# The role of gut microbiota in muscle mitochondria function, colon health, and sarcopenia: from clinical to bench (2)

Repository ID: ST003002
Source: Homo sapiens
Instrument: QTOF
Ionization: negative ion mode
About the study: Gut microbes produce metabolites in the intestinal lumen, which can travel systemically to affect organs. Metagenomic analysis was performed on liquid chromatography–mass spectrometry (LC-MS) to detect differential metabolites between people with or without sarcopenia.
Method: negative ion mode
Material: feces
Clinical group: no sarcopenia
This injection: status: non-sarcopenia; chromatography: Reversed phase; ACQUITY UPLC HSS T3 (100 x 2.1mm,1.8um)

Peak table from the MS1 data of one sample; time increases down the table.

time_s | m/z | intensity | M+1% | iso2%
10 | 248.902 | 5.7e2 | - | -
17 | 197.962 | 3.9e2 | - | -
20 | 628.870 | 3.3e2 | - | -
26 | 197.962 | 3.8e2 | - | -
27 | 103.977 | 3.3e2 | - | -
28 | 605.886 | 2.6e2 | - | -
41 | 230.076 | 6.3e2 | - | -
41 | 207.967 | 6.0e2 | - | -
41 | 405.973 | 5.3e2 | - | -
41 | 981.013 | 4.1e2 | - | -
42 | 649.007 | 1.1e3 | - | -
42 | 551.031 | 1.0e3 | - | -
42 | 159.966 | 7.8e2 | - | -
42 | 746.985 | 6.9e2 | - | -
42 | 731.009 | 4.8e2 | - | -
42 | 127.001 | 3.9e2 | - | -
42 | 378.955 | 3.5e2 | - | -
42 | 680.955 | 1.0e3 | - | -
42 | 420.973 | 6.2e2 | - | -
42 | 255.107 | 3.3e2 | - | -
43 | 478.901 | 8.9e2 | - | -
43 | 364.949 | 7.7e2 | - | -
43 | 462.927 | 7.7e2 | - | -
43 | 158.989 | 6.3e2 | - | -
43 | 560.905 | 5.4e2 | - | -
43 | 260.874 | 1.1e3 | - | -
43 | 118.943 | 8.1e2 | - | -
44 | 463.009 | 1.0e3 | - | -
44 | 381.006 | 8.6e2 | - | -
44 | 299.005 | 8.2e2 | - | -
44 | 447.033 | 8.1e2 | - | -
44 | 186.039 | 7.6e2 | - | -
44 | 351.057 | 5.6e2 | - | -
44 | 154.014 | 9.8e2 | - | -
44 | 176.981 | 6.5e2 | - | -
44 | 161.994 | 6.2e2 | - | -
44 | 236.014 | 4.3e2 | - | -
45 | 115.004 | 9.6e2 | - | -
45 | 110.985 | 7.6e2 | - | -
45 | 126.004 | 3.6e2 | - | -
45 | 154.062 | 1.1e3 | - | -
45 | 227.023 | 1.1e3 | - | -
45 | 205.041 | 8.7e2 | - | -
45 | 181.966 | 8.7e2 | - | -
45 | 269.088 | 7.9e2 | - | -
45 | 80.966 | 6.5e2 | - | -
45 | 135.031 | 5.8e2 | - | -
45 | 239.077 | 4.7e2 | - | -
45 | 257.934 | 4.1e2 | - | -
46 | 139.007 | 1.0e3 | - | -
46 | 209.066 | 4.6e2 | - | -
46 | 334.049 | 2.8e2 | - | -
46 | 200.055 | 1.1e3 | - | -
46 | 266.004 | 9.5e2 | - | -
46 | 132.947 | 9.4e2 | - | -
46 | 296.951 | 5.8e2 | - | -
46 | 280.979 | 4.3e2 | - | -
46 | 203.058 | 2.8e2 | - | -
47 | 250.031 | 1.1e3 | - | -
47 | 241.081 | 6.3e2 | - | -
47 | 227.065 | 5.2e2 | - | -
47 | 186.018 | 5.0e2 | - | -
47 | 281.978 | 4.4e2 | - | -
47 | 218.040 | 4.3e2 | - | -
48 | 362.079 | 9.2e2 | - | -
48 | 196.059 | 8.5e2 | - | -
48 | 284.074 | 7.5e2 | - | -
48 | 317.146 | 6.7e2 | - | -
48 | 231.049 | 4.1e2 | - | -
48 | 223.139 | 8.6e2 | - | -
48 | 149.101 | 6.2e2 | - | -
48 | 981.016 | 4.4e2 | - | -
49 | 181.072 | 9.3e2 | - | -
49 | 131.082 | 6.6e2 | - | -
49 | 142.051 | 6.3e2 | - | -
49 | 244.166 | 5.9e2 | - | -
49 | 259.123 | 5.7e2 | - | -
49 | 281.087 | 9.4e2 | - | -
49 | 253.092 | 9.0e2 | - | -
49 | 334.075 | 6.8e2 | - | -
49 | 169.062 | 6.5e2 | - | -
49 | 144.066 | 6.2e2 | - | -
49 | 127.041 | 5.9e2 | - | -
49 | 83.014 | 5.2e2 | - | -
49 | 227.114 | 5.1e2 | - | -
49 | 503.160 | 4.9e2 | - | -
49 | 97.030 | 4.8e2 | - | -
49 | 117.056 | 4.7e2 | - | -
50 | 217.119 | 1.1e3 | - | -
50 | 318.130 | 1.0e3 | - | -
50 | 122.025 | 9.5e2 | - | -
50 | 280.140 | 9.5e2 | - | -
50 | 132.067 | 9.0e2 | - | -
50 | 158.046 | 8.9e2 | - | -
50 | 215.104 | 8.9e2 | - | -
50 | 260.078 | 7.9e2 | - | -
50 | 526.176 | 7.5e2 | - | -
50 | 296.134 | 7.4e2 | - | -
50 | 165.041 | 6.8e2 | - | -
50 | 115.040 | 6.6e2 | - | -
50 | 237.061 | 6.5e2 | - | -
50 | 401.130 | 5.1e2 | - | -
50 | 448.112 | 4.6e2 | - | -
50 | 139.985 | 4.1e2 | - | -
50 | 258.059 | 3.7e2 | - | -
50 | 95.015 | 3.3e2 | - | -
50 | 242.076 | 2.8e2 | - | -
50 | 317.064 | 8.7e2 | - | -
50 | 115.004 | 8.1e2 | - | -
50 | 379.083 | 8.0e2 | - | -
50 | 195.051 | 8.0e2 | - | -
50 | 256.059 | 8.0e2 | - | -
50 | 245.114 | 7.6e2 | - | -
50 | 473.149 | 5.8e2 | - | -
50 | 176.056 | 5.1e2 | - | -
50 | 333.091 | 4.2e2 | - | -
50 | 207.051 | 3.4e2 | - | -
50 | 289.025 | 2.7e2 | - | -
51 | 193.072 | 1.1e3 | - | -
51 | 175.070 | 1.1e3 | - | -
51 | 365.069 | 1.0e3 | - | -
51 | 471.135 | 8.6e2 | - | -
51 | 117.020 | 7.5e2 | - | -
51 | 351.056 | 7.4e2 | - | -
51 | 203.104 | 7.2e2 | - | -
51 | 287.076 | 7.2e2 | - | -
51 | 293.088 | 7.1e2 | - | -
51 | 249.061 | 7.0e2 | - | -
51 | 263.077 | 6.6e2 | - | -
51 | 128.072 | 6.4e2 | - | -
51 | 361.113 | 6.3e2 | - | -
51 | 289.068 | 6.2e2 | - | -
51 | 331.079 | 6.1e2 | - | -
51 | 166.018 | 6.0e2 | - | -
51 | 245.068 | 6.0e2 | - | -
51 | 289.050 | 6.0e2 | - | -
51 | 415.172 | 5.8e2 | - | -
51 | 413.128 | 5.8e2 | - | -
51 | 311.098 | 5.8e2 | - | -
51 | 301.067 | 5.7e2 | - | -
51 | 467.139 | 5.7e2 | - | -
51 | 133.015 | 5.6e2 | - | -
51 | 539.137 | 5.6e2 | - | -
51 | 190.071 | 5.5e2 | - | -
51 | 443.139 | 5.3e2 | - | -
51 | 267.072 | 5.3e2 | - | -
51 | 125.025 | 5.0e2 | - | -
51 | 185.046 | 4.7e2 | - | -
51 | 87.045 | 4.7e2 | - | -
51 | 159.031 | 4.6e2 | - | -
51 | 545.170 | 4.6e2 | - | -
51 | 155.035 | 4.5e2 | - | -
51 | 356.031 | 4.5e2 | - | -
51 | 99.045 | 4.2e2 | - | -
51 | 321.082 | 4.2e2 | - | -
51 | 455.139 | 4.2e2 | - | -
51 | 449.108 | 4.2e2 | - | -
51 | 299.053 | 4.1e2 | - | -
51 | 395.118 | 3.7e2 | - | -
51 | 156.067 | 3.3e2 | - | -
51 | 230.067 | 3.1e2 | - | -
51 | 503.116 | 1.0e3 | - | -
51 | 99.009 | 8.6e2 | - | -
51 | 313.140 | 7.6e2 | - | -
51 | 80.966 | 7.1e2 | - | -
51 | 404.104 | 7.0e2 | - | -
51 | 139.007 | 6.9e2 | - | -
51 | 314.073 | 6.1e2 | - | -
51 | 205.036 | 5.5e2 | - | -
51 | 329.065 | 5.4e2 | - | -
51 | 419.082 | 4.5e2 | - | -
51 | 227.023 | 3.9e2 | - | -
51 | 271.058 | 3.6e2 | - | -
51 | 231.021 | 2.6e2 | - | -
52 | 279.038 | 1.0e3 | - | -
52 | 148.043 | 9.4e2 | - | -
52 | 94.981 | 5.6e2 | - | -
52 | 254.981 | 5.6e2 | - | -
52 | 199.061 | 4.4e2 | - | -
52 | 129.056 | 2.4e2 | - | -
52 | 282.006 | 6.5e2 | - | -
52 | 306.058 | 4.5e2 | - | -
52 | 955.969 | 4.1e2 | - | -
53 | 173.013 | 4.8e2 | - | -
53 | 274.060 | 4.2e2 | - | -
53 | 201.049 | 2.8e2 | - | -
53 | 192.958 | 9.3e2 | - | -
53 | 151.026 | 7.8e2 | - | -
53 | 119.947 | 5.7e2 | - | -
53 | 202.029 | 4.0e2 | - | -
53 | 267.943 | 3.0e2 | - | -
54 | 180.034 | 8.8e2 | - | -
54 | 103.977 | 5.6e2 | - | -
54 | 222.952 | 3.2e2 | - | -
54 | 155.046 | 4.2e2 | - | -
55 | 203.074 | 4.8e2 | - | -
55 | 121.923 | 3.7e2 | - | -
56 | 78.035 | 9.7e2 | - | -
56 | 269.913 | 4.6e2 | - | -
56 | 221.848 | 6.8e2 | - | -
